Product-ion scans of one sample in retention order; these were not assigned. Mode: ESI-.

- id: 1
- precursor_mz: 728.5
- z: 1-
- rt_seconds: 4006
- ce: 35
m/e	relative abundance
253.3	59
267.2	1000
268.3	129
281.2	504
282.3	84
295.3	57
464.3	24
478.2	176
479.3	42
659.2	152
660.3	62
667.3	32
668.3	42
681.5	43
709.4	29
710.0	70

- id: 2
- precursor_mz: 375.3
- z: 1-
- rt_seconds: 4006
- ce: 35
m/e	relative abundance
190.8	86
206.2	46
212.1	43
240.0	81
254.5	82
267.0	74
289.0	136
290.0	94
291.0	49
293.6	52
317.1	46
328.7	481
329.8	476
330.8	1000
332.0	163
355.9	259
357.3	195
375.2	120

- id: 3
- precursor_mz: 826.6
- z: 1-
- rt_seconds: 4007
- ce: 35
m/e	relative abundance
279.4	21
764.2	109
766.3	1000
767.4	252
778.0	28
779.3	27
780.2	26

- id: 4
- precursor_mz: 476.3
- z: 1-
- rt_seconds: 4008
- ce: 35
m/e	relative abundance
213.9	20
279.2	1000
280.2	195

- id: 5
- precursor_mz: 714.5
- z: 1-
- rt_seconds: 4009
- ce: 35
m/e	relative abundance
255.1	401
256.2	27
277.2	330
278.3	60
279.2	1000
280.2	132
452.2	193
453.1	24
459.2	43
460.2	27
668.2	33

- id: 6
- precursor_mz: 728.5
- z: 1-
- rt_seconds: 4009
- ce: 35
m/e	relative abundance
253.2	49
267.2	1000
268.2	159
281.2	510
282.3	69
295.3	93
464.2	45
478.1	188
479.2	28
659.2	119
660.3	73
668.2	33
709.1	35
710.1	83

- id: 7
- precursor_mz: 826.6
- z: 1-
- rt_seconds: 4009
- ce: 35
m/e	relative abundance
476.2	23
764.2	108
766.3	1000
767.3	238
778.0	24
779.2	22
780.2	27

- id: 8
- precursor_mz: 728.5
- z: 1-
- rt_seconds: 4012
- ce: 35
m/e	relative abundance
253.1	51
267.1	1000
268.2	196
281.2	521
282.2	72
295.3	89
296.2	21
446.2	23
464.1	35
478.3	175
479.3	29
659.2	158
660.2	68
667.4	23
709.2	45
710.0	90

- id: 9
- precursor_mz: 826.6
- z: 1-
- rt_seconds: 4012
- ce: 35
m/e	relative abundance
279.2	30
476.1	41
764.3	133
765.7	128
766.3	1000
767.4	222
777.9	22
779.4	43
780.4	44

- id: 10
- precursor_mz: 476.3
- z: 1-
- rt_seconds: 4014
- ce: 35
m/e	relative abundance
279.2	1000
280.2	211

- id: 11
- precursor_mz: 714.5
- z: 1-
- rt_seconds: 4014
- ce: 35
m/e	relative abundance
255.2	420
256.3	51
277.1	371
278.3	85
279.2	1000
280.3	179
452.1	277
453.1	34
459.2	42
476.1	33
668.2	27

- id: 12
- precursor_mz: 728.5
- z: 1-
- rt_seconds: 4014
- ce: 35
m/e	relative abundance
253.3	31
267.2	1000
268.2	165
281.3	559
282.3	74
295.3	51
464.2	32
478.2	158
479.2	25
659.2	133
660.3	56
667.3	41
668.2	26
681.1	22
709.2	30
710.2	103

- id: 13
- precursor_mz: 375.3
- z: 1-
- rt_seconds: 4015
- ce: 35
m/e	relative abundance
163.1	45
219.1	31
247.1	67
284.3	32
290.9	72
306.1	48
307.6	96
317.0	79
328.9	234
329.6	363
330.7	1000
331.7	84
336.3	38
341.9	34
356.3	30
357.4	32
358.6	72
373.3	35

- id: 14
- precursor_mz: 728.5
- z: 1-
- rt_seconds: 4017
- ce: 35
m/e	relative abundance
253.1	47
267.2	1000
268.3	108
281.2	440
282.2	70
295.3	99
460.2	26
464.1	30
478.3	176
479.2	36
592.0	21
659.1	136
660.2	42
668.3	23
710.1	53

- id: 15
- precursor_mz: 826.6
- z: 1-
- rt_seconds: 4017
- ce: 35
m/e	relative abundance
764.3	105
765.6	114
766.3	1000
767.4	269
778.0	38
779.7	34

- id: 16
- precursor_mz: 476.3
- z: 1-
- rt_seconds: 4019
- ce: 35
m/e	relative abundance
214.0	21
279.2	1000
280.2	218
461.4	36

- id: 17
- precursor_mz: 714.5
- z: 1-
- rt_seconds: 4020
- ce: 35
m/e	relative abundance
255.3	354
256.3	71
277.1	385
278.2	78
279.2	1000
280.3	138
434.1	25
452.2	203
453.3	50
459.3	43
476.3	24
668.0	29

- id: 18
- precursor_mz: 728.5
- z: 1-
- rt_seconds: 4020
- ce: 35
m/e	relative abundance
253.2	41
267.2	1000
268.2	123
281.2	585
282.3	61
295.3	80
464.2	45
478.1	198
479.3	26
659.2	151
660.2	70
681.5	24
709.3	32
710.0	59

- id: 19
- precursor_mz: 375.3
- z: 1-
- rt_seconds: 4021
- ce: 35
m/e	relative abundance
133.1	95
207.9	101
262.8	179
265.1	87
288.8	84
289.8	181
312.0	100
313.1	235
314.0	141
328.6	374
329.8	605
330.7	1000
331.9	365
333.0	114
340.0	100
347.9	112
358.9	104
375.2	89

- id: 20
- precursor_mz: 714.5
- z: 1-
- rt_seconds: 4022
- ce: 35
m/e	relative abundance
255.2	417
256.2	52
277.1	314
278.2	91
279.2	1000
280.2	165
452.2	246
453.2	55
459.2	22
667.0	25
668.0	48

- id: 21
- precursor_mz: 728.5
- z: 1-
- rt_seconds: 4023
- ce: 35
m/e	relative abundance
253.2	60
267.1	1000
268.1	146
281.2	498
282.2	78
295.3	84
460.3	22
464.2	46
478.2	236
479.3	49
659.2	155
660.2	114
661.3	30
668.1	69
669.1	24
709.4	25
710.1	91

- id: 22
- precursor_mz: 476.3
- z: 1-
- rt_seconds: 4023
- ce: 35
m/e	relative abundance
279.2	1000
280.2	211
461.3	91

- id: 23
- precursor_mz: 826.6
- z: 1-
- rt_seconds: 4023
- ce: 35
m/e	relative abundance
279.3	21
764.2	84
765.2	83
766.3	1000
767.3	328
778.2	20
779.2	29
780.3	21

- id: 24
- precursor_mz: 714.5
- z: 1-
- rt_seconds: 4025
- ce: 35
m/e	relative abundance
255.2	379
256.2	80
277.2	344
278.3	98
279.2	1000
280.2	154
434.3	24
452.1	245
453.0	25
459.2	37
668.1	35

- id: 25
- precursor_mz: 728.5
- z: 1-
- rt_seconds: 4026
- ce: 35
m/e	relative abundance
253.2	57
267.1	1000
268.2	156
281.2	473
282.3	87
295.2	39
446.2	21
464.1	39
478.1	148
479.3	32
659.1	128
660.3	52
668.1	48
709.4	58
710.1	71

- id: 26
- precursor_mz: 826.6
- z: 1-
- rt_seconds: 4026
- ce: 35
m/e	relative abundance
764.3	113
766.2	1000
767.3	292
778.1	44
779.2	22
780.2	30

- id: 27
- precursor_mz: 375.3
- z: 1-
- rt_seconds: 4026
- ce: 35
m/e	relative abundance
186.9	111
218.8	110
233.1	211
244.9	69
247.1	72
306.6	278
317.0	122
328.7	317
330.0	555
330.8	1000
331.7	195
335.5	77
345.2	67
356.2	165
357.2	256
358.8	199
366.5	111
367.3	64

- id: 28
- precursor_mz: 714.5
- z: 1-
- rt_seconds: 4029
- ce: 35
m/e	relative abundance
255.2	401
256.3	75
277.2	406
278.4	111
279.2	1000
280.3	152
452.2	274
453.2	51
459.3	38
460.2	29

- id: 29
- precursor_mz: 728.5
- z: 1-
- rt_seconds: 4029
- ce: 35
m/e	relative abundance
253.2	32
267.2	1000
268.3	115
281.2	415
282.3	65
295.3	66
450.2	22
464.2	36
478.2	118
479.3	24
659.3	101
660.2	52
668.2	30
681.8	24
709.2	31
710.2	69

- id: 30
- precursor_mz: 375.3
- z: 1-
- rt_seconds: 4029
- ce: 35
m/e	relative abundance
233.1	86
289.1	130
289.9	86
291.1	161
303.0	119
305.9	72
307.4	120
316.8	72
328.8	193
329.9	699
330.9	1000
331.8	471
341.3	93
353.2	192
355.0	152
356.4	292
357.8	71
359.3	223

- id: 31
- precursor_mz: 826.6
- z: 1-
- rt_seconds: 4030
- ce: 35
m/e	relative abundance
764.3	111
766.3	1000
767.3	254
778.0	33
780.2	29

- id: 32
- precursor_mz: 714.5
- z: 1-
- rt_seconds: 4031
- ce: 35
m/e	relative abundance
255.3	487
256.3	73
277.1	423
278.5	146
279.2	1000
280.3	143
452.1	223
453.3	58
459.2	29
460.2	29
476.4	32
668.5	23

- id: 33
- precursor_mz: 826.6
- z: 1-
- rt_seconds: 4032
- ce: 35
m/e	relative abundance
279.3	23
764.3	115
766.3	1000
767.3	234
778.1	36
779.4	26
780.2	33

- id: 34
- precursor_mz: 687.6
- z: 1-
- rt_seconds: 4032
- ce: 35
m/e	relative abundance
641.5	1000
642.6	207

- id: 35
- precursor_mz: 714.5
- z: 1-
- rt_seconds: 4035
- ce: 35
m/e	relative abundance
255.2	422
256.4	40
277.1	306
279.1	1000
280.2	179
452.3	202
453.3	37
459.3	31
671.1	20

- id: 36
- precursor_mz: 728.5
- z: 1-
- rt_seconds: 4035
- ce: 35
m/e	relative abundance
253.3	55
267.2	1000
268.3	126
281.2	450
282.3	66
295.2	72
464.2	32
478.2	192
479.3	41
592.6	22
659.3	150
660.4	47
667.2	23
668.1	43
710.1	79

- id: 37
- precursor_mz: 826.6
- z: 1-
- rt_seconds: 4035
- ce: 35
m/e	relative abundance
764.3	91
766.3	1000
767.3	266
779.5	21
780.6	22

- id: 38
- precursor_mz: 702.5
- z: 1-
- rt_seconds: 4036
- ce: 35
m/e	relative abundance
255.3	313
256.2	73
267.2	1000
268.3	214
281.3	44
447.2	66
452.2	220
453.2	37
464.2	31
599.5	23
634.9	22
642.9	31
657.1	33
683.5	61
684.6	68
685.6	57

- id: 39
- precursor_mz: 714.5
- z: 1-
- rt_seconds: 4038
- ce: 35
m/e	relative abundance
255.2	408
256.2	111
277.2	357
278.3	83
279.2	1000
280.2	203
434.3	34
452.1	206
453.2	57
459.2	41
476.1	22
668.4	27

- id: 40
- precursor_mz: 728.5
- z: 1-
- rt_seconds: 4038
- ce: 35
m/e	relative abundance
253.2	47
267.2	1000
268.1	166
281.3	628
282.3	52
295.1	83
464.1	74
478.2	188
479.3	24
659.1	151
660.4	62
661.4	20
668.1	26
668.9	26
709.4	52
710.2	69

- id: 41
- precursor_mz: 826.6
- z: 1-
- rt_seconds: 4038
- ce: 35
m/e	relative abundance
764.3	121
766.3	1000
767.3	296
779.4	29

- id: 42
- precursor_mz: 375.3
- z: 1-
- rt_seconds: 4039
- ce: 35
m/e	relative abundance
233.0	200
237.0	103
248.0	98
253.3	130
276.2	143
289.1	116
305.9	83
306.7	176
315.8	77
328.7	399
329.9	471
330.9	1000
331.7	127
332.9	140
334.0	74
356.1	146
357.3	153
359.2	116

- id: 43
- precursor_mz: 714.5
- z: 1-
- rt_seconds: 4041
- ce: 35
m/e	relative abundance
255.2	406
256.3	51
277.1	362
278.5	115
279.2	1000
280.3	157
452.3	220
453.3	54
458.3	21
459.1	24
460.2	23
668.0	21

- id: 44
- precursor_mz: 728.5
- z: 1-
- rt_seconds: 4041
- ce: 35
m/e	relative abundance
253.3	58
267.1	1000
268.2	181
281.1	496
282.2	81
295.2	52
464.3	34
478.2	151
479.2	48
591.9	31
659.2	133
660.3	53
668.1	29
680.6	26
709.2	30
710.1	84

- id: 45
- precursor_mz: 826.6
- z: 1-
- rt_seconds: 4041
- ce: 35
m/e	relative abundance
764.2	120
766.2	1000
767.4	277
778.2	23
779.2	21
780.2	33

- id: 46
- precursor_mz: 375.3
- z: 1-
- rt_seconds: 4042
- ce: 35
m/e	relative abundance
233.1	183
254.2	144
279.9	190
284.4	273
290.9	362
291.8	186
306.1	323
307.0	168
313.3	241
328.7	166
329.9	983
330.8	1000
331.9	373
333.0	251
354.9	146
356.4	170
357.4	800
358.1	185

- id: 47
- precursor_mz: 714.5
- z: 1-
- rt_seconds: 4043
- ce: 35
m/e	relative abundance
255.3	370
256.3	63
277.1	360
278.5	154
279.2	1000
280.2	154
435.1	20
452.2	225
453.3	58
459.3	29
476.1	30
668.2	34

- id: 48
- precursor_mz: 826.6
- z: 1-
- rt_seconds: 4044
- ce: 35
m/e	relative abundance
279.3	21
764.3	123
765.5	107
766.3	1000
767.4	308
778.3	36
779.3	41
780.3	29

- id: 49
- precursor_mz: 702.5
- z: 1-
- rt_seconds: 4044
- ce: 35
m/e	relative abundance
255.2	270
256.2	37
267.2	1000
268.3	132
281.2	35
448.5	21
452.2	100
634.0	35
683.5	66
685.2	73
686.5	20
687.6	22

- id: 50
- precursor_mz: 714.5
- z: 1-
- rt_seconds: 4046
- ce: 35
m/e	relative abundance
255.2	373
256.2	71
277.2	354
278.5	152
279.2	1000
280.2	159
434.2	29
452.3	200
453.2	37
459.2	28
476.3	28

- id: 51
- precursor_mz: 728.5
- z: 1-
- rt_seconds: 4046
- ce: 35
m/e	relative abundance
253.2	67
267.1	1000
268.2	129
281.2	490
282.2	67
295.3	84
296.3	24
464.2	28
478.2	153
479.2	31
659.2	121
660.3	73
668.0	42
681.1	23
709.3	27
710.0	36

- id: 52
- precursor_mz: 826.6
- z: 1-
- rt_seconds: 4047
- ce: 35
m/e	relative abundance
764.3	131
766.2	1000
767.3	247
778.0	24
779.2	30
780.4	25

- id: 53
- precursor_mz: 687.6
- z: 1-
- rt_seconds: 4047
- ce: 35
m/e	relative abundance
641.5	1000
642.6	319

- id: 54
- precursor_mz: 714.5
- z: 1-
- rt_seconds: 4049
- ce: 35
m/e	relative abundance
255.2	480
256.3	44
277.2	340
278.3	74
279.2	1000
280.2	181
434.2	23
452.1	282
453.3	56
459.3	36

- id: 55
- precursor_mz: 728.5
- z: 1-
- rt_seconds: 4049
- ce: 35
m/e	relative abundance
253.2	45
267.1	1000
268.3	209
281.2	553
282.3	77
295.2	107
296.3	33
460.0	20
464.3	36
478.3	203
479.2	40
492.3	21
659.2	133
660.3	61
668.2	60
709.4	42
710.2	71

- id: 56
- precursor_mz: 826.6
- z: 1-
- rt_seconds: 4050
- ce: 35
m/e	relative abundance
279.2	35
764.3	116
766.3	1000
767.4	276
778.1	30
779.2	26
780.1	28

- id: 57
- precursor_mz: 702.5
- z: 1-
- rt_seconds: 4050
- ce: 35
m/e	relative abundance
255.2	312
256.2	50
267.1	1000
268.3	156
281.3	37
447.2	61
452.3	156
453.2	41
460.8	24
464.4	24
599.4	37
642.7	28
654.3	39
683.5	86
684.4	52
685.3	71
686.5	53
702.8	29

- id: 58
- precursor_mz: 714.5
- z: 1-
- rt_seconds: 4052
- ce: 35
m/e	relative abundance
255.2	461
256.3	69
277.2	431
278.5	145
279.2	1000
280.3	182
434.2	31
452.2	243
453.2	51
458.2	22
459.2	41
460.1	25

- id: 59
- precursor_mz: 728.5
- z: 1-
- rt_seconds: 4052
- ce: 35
m/e	relative abundance
253.1	68
267.1	1000
268.2	137
281.2	413
282.3	78
295.3	57
464.2	28
478.2	156
479.2	34
492.3	20
592.0	24
659.1	133
660.2	48
666.9	23
680.9	29
710.0	56

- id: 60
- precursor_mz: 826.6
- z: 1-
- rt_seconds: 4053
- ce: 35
m/e	relative abundance
279.1	25
764.3	138
765.4	83
766.3	1000
767.4	272
778.0	24
779.3	33
780.3	33
